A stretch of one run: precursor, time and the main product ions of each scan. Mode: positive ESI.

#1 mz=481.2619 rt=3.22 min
Peak m/z & int \\
110.0736 & 36 \\
130.0869 & 34 \\
131.0709 & 39 \\
177.0601 & 47 \\
251.0202 & 47 \\
287.0439 & 52 \\
356.1101 & 34 \\
436.2805 & 35 \\
478.2420 & 35 \\
481.2603 & 999 \\

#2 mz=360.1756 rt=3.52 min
Peak m/z & int \\
109.0665 & 678 \\
131.0848 & 892 \\
145.0627 & 731 \\
200.0632 & 696 \\
233.0847 & 714 \\
249.0839 & 999 \\
261.1584 & 767 \\
262.2217 & 714 \\
313.1361 & 776 \\
360.1772 & 758 \\

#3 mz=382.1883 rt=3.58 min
Peak m/z & int \\
153.0616 & 124 \\
209.0830 & 137 \\
245.0694 & 323 \\
263.0846 & 236 \\
347.1641 & 194 \\
349.1776 & 148 \\
375.2047 & 124 \\
379.1775 & 194 \\
380.1715 & 142 \\
382.1869 & 999 \\

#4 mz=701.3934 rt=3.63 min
Peak m/z & int \\
343.0854 & 76 \\
369.0625 & 77 \\
375.0837 & 61 \\
376.0909 & 30 \\
387.0766 & 141 \\
388.0808 & 44 \\
405.0854 & 95 \\
698.3577 & 44 \\
699.1842 & 37 \\
701.3945 & 999 \\

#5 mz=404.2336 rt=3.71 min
Peak m/z & int \\
89.0604 & 747 \\
111.0819 & 607 \\
133.0871 & 999 \\
143.0700 & 688 \\
177.1112 & 688 \\
193.0627 & 607 \\
240.1109 & 659 \\
251.0828 & 725 \\
267.1032 & 814 \\
343.0849 & 851 \\

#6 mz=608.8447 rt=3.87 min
Peak m/z & int \\
89.0610 & 513 \\
133.0854 & 999 \\
137.0601 & 371 \\
177.1103 & 295 \\
305.1559 & 419 \\
349.1837 & 298 \\
393.2076 & 331 \\
437.2351 & 747 \\
438.2459 & 235 \\
481.2631 & 411 \\

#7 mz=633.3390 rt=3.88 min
Peak m/z & int \\
89.0611 & 46 \\
133.0859 & 77 \\
287.1460 & 54 \\
344.1753 & 36 \\
393.2119 & 45 \\
437.2371 & 38 \\
630.3310 & 236 \\
630.8326 & 138 \\
631.3311 & 102 \\
633.3383 & 999 \\

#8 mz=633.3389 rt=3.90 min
Peak m/z & int \\
89.0602 & 40 \\
133.0861 & 45 \\
305.1548 & 36 \\
323.1462 & 28 \\
333.0607 & 43 \\
630.3315 & 243 \\
630.8289 & 121 \\
631.3349 & 84 \\
631.8357 & 32 \\
633.3381 & 999 \\

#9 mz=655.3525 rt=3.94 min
Peak m/z & int \\
89.0608 & 49 \\
133.0857 & 30 \\
177.1138 & 31 \\
333.0642 & 28 \\
349.1852 & 24 \\
393.2076 & 25 \\
652.3420 & 158 \\
652.8430 & 108 \\
653.3394 & 57 \\
655.3501 & 999 \\

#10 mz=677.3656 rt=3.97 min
Peak m/z & int \\
89.0600 & 32 \\
133.0855 & 43 \\
177.1123 & 26 \\
261.1310 & 26 \\
437.2376 & 27 \\
481.2608 & 34 \\
674.3553 & 191 \\
674.8570 & 145 \\
675.3610 & 68 \\
677.3642 & 999 \\

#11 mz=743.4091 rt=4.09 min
Peak m/z & int \\
89.0612 & 120 \\
133.0860 & 278 \\
137.0600 & 33 \\
177.1113 & 79 \\
287.1495 & 42 \\
437.2406 & 37 \\
481.2603 & 47 \\
740.3920 & 138 \\
740.8954 & 178 \\
743.4046 & 999 \\

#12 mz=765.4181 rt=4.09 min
Peak m/z & int \\
89.0610 & 37 \\
133.0860 & 35 \\
177.1146 & 32 \\
393.2086 & 48 \\
481.2590 & 36 \\
762.4087 & 159 \\
762.9125 & 104 \\
763.4131 & 63 \\
763.9167 & 29 \\
765.4150 & 999 \\

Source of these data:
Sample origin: Rhinoceros unicornis
MS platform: maXis
Study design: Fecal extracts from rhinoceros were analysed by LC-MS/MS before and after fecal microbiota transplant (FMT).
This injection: extract: methanol; method: maXis C18 UHPLC positive; material: feces
Dataset: SD Zoo - Rhino FMT - Maxis
Tags: Rhino, fecal
MassIVE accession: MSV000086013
